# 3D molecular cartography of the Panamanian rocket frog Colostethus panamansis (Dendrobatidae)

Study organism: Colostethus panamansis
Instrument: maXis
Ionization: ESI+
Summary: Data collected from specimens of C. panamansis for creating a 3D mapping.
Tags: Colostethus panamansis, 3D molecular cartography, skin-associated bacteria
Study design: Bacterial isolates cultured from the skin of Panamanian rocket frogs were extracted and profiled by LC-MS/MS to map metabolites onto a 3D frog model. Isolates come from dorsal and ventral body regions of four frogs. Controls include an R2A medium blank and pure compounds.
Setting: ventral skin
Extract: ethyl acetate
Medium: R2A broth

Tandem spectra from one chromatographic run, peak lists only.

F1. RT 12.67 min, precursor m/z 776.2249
223.061 → 33 / 225.042 → 19 / 285.008 → 19 / 299.063 → 69 / 355.072 → 100 / 356.071 → 33 / 359.029 → 34 / 360.030 → 15 / 371.103 → 29 / 429.091 → 22

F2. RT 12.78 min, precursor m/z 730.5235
109.094 → 8 / 182.023 → 10 / 257.240 → 11 / 261.174 → 10 / 294.276 → 18 / 397.047 → 10 / 589.516 → 100 / 590.520 → 26 / 591.531 → 9 / 728.464 → 8

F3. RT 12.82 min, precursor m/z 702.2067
223.064 → 39 / 225.045 → 23 / 285.009 → 34 / 299.062 → 55 / 300.061 → 22 / 303.016 → 18 / 355.071 → 100 / 356.074 → 18 / 359.029 → 56 / 429.091 → 23

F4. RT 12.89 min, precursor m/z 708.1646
223.061 → 31 / 299.063 → 35 / 356.069 → 64 / 357.067 → 100 / 358.069 → 51 / 361.028 → 33 / 372.101 → 29 / 373.100 → 35 / 431.089 → 39 / 708.171 → 55

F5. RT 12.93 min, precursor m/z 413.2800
115.078 → 6 / 195.070 → 7 / 196.105 → 6 / 239.137 → 11 / 274.091 → 6 / 290.087 → 6 / 332.142 → 7 / 373.249 → 7 / 410.303 → 6 / 413.285 → 100

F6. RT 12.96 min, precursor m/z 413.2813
115.074 → 5 / 169.986 → 6 / 176.066 → 7 / 222.090 → 5 / 239.101 → 5 / 253.061 → 6 / 298.059 → 5 / 301.142 → 7 / 411.305 → 14 / 413.283 → 100

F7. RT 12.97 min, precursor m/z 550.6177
124.089 → 91 / 125.061 → 79 / 146.024 → 98 / 197.092 → 93 / 247.116 → 91 / 248.144 → 82 / 282.281 → 94 / 298.347 → 89 / 494.007 → 100 / 547.331 → 87

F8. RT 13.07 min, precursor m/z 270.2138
98.061 → 12 / 167.072 → 7 / 167.118 → 17 / 168.029 → 7 / 168.102 → 50 / 169.085 → 7 / 207.144 → 22 / 225.160 → 100 / 226.144 → 31 / 228.121 → 11

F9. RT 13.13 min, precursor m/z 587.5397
121.100 → 6 / 133.109 → 6 / 153.090 → 6 / 172.036 → 6 / 305.121 → 6 / 321.142 → 6 / 356.069 → 6 / 553.333 → 7 / 585.436 → 8 / 587.547 → 100

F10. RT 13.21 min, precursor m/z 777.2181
223.066 → 21 / 285.010 → 17 / 299.062 → 53 / 355.072 → 100 / 356.072 → 31 / 357.069 → 26 / 359.030 → 41 / 371.096 → 29 / 373.088 → 15 / 429.090 → 18

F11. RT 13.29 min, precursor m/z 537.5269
118.090 → 3 / 149.018 → 3 / 195.118 → 2 / 281.292 → 18 / 282.278 → 100 / 283.280 → 13 / 284.284 → 3 / 299.310 → 20 / 300.314 → 3 / 537.534 → 4

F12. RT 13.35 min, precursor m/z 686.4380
115.083 → 4 / 299.078 → 3 / 303.113 → 3 / 459.260 → 3 / 477.218 → 2 / 554.334 → 3 / 597.377 → 2 / 609.388 → 3 / 683.328 → 3 / 686.436 → 100

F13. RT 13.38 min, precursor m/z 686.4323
145.098 → 3 / 238.052 → 3 / 265.120 → 3 / 345.000 → 3 / 361.173 → 3 / 440.209 → 4 / 441.196 → 3 / 553.346 → 3 / 684.461 → 4 / 686.434 → 100

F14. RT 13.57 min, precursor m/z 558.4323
114.056 → 26 / 132.063 → 20 / 209.188 → 34 / 210.200 → 18 / 322.238 → 82 / 323.245 → 31 / 336.166 → 17 / 340.248 → 100 / 358.298 → 17 / 470.225 → 18

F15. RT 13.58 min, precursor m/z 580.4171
107.057 → 7 / 282.276 → 18 / 287.140 → 8 / 296.258 → 6 / 299.306 → 6 / 311.315 → 6 / 380.241 → 20 / 559.352 → 5 / 578.670 → 9 / 580.416 → 100

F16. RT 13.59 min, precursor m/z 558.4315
114.053 → 39 / 132.066 → 37 / 209.186 → 72 / 265.086 → 29 / 280.224 → 26 / 322.233 → 65 / 323.239 → 25 / 340.249 → 100 / 341.254 → 61 / 358.260 → 26

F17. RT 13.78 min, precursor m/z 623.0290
288.932 → 11 / 351.963 → 16 / 393.972 → 9 / 455.981 → 19 / 457.994 → 16 / 475.998 → 17 / 477.988 → 27 / 540.007 → 100 / 558.015 → 25 / 623.034 → 75

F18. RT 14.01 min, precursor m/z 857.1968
247.993 → 9 / 266.991 → 10 / 301.060 → 11 / 355.076 → 12 / 356.066 → 11 / 357.066 → 15 / 358.065 → 14 / 371.095 → 10 / 855.208 → 100 / 857.207 → 85

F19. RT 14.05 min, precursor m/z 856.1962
300.061 → 21 / 343.020 → 14 / 355.072 → 29 / 356.070 → 17 / 358.062 → 18 / 373.101 → 29 / 375.079 → 18 / 431.081 → 19 / 854.610 → 14 / 856.201 → 100

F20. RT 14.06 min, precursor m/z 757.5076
117.091 → 100 / 196.870 → 65 / 216.923 → 88 / 226.945 → 88 / 247.999 → 79 / 273.012 → 59 / 280.897 → 58 / 327.032 → 55 / 485.033 → 60 / 691.507 → 68

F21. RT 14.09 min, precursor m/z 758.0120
158.965 → 49 / 186.123 → 73 / 215.150 → 54 / 216.923 → 50 / 226.955 → 100 / 233.170 → 55 / 354.976 → 53 / 389.252 → 53 / 629.315 → 48 / 691.501 → 55

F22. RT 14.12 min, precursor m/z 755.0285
117.091 → 29 / 159.163 → 26 / 216.919 → 81 / 226.953 → 100 / 233.171 → 31 / 247.989 → 31 / 251.023 → 24 / 495.162 → 25 / 578.022 → 22 / 687.017 → 23

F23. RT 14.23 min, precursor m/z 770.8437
158.964 → 10 / 226.952 → 100 / 227.953 → 2 / 228.955 → 1 / 294.935 → 5 / 362.925 → 27 / 363.931 → 2 / 430.913 → 17 / 498.906 → 2 / 566.892 → 1

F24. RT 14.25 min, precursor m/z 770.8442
158.964 → 17 / 167.980 → 1 / 226.951 → 100 / 227.955 → 4 / 228.955 → 1 / 294.939 → 7 / 362.927 → 29 / 430.916 → 12 / 431.922 → 2 / 498.901 → 3

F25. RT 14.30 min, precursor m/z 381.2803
112.076 → 8 / 206.116 → 11 / 225.161 → 17 / 234.110 → 28 / 236.129 → 14 / 263.138 → 9 / 279.171 → 13 / 291.168 → 66 / 336.230 → 60 / 381.286 → 100

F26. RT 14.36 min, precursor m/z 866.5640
188.095 → 8 / 220.038 → 12 / 239.228 → 4 / 240.239 → 5 / 286.075 → 6 / 304.082 → 4 / 313.285 → 4 / 563.502 → 100 / 564.506 → 35 / 750.497 → 4

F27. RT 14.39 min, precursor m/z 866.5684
152.067 → 4 / 239.240 → 4 / 268.067 → 4 / 305.128 → 4 / 338.071 → 4 / 563.503 → 100 / 564.503 → 37 / 565.510 → 13 / 782.537 → 6 / 831.563 → 4

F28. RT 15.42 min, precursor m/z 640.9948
201.116 → 100 / 228.129 → 63 / 423.191 → 69 / 504.870 → 73 / 565.318 → 68 / 601.926 → 67 / 602.020 → 96 / 603.025 → 80 / 617.872 → 78 / 622.029 → 73

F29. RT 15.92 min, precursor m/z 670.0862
127.039 → 13 / 152.056 → 100 / 153.057 → 12 / 189.098 → 12 / 248.094 → 12 / 509.492 → 13 / 555.278 → 11 / 622.032 → 43 / 643.811 → 12 / 656.090 → 13

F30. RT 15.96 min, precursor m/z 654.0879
136.062 → 100 / 152.055 → 51 / 164.090 → 14 / 352.181 → 12 / 409.177 → 12 / 503.255 → 16 / 521.916 → 12 / 530.277 → 13 / 551.256 → 12 / 622.024 → 15
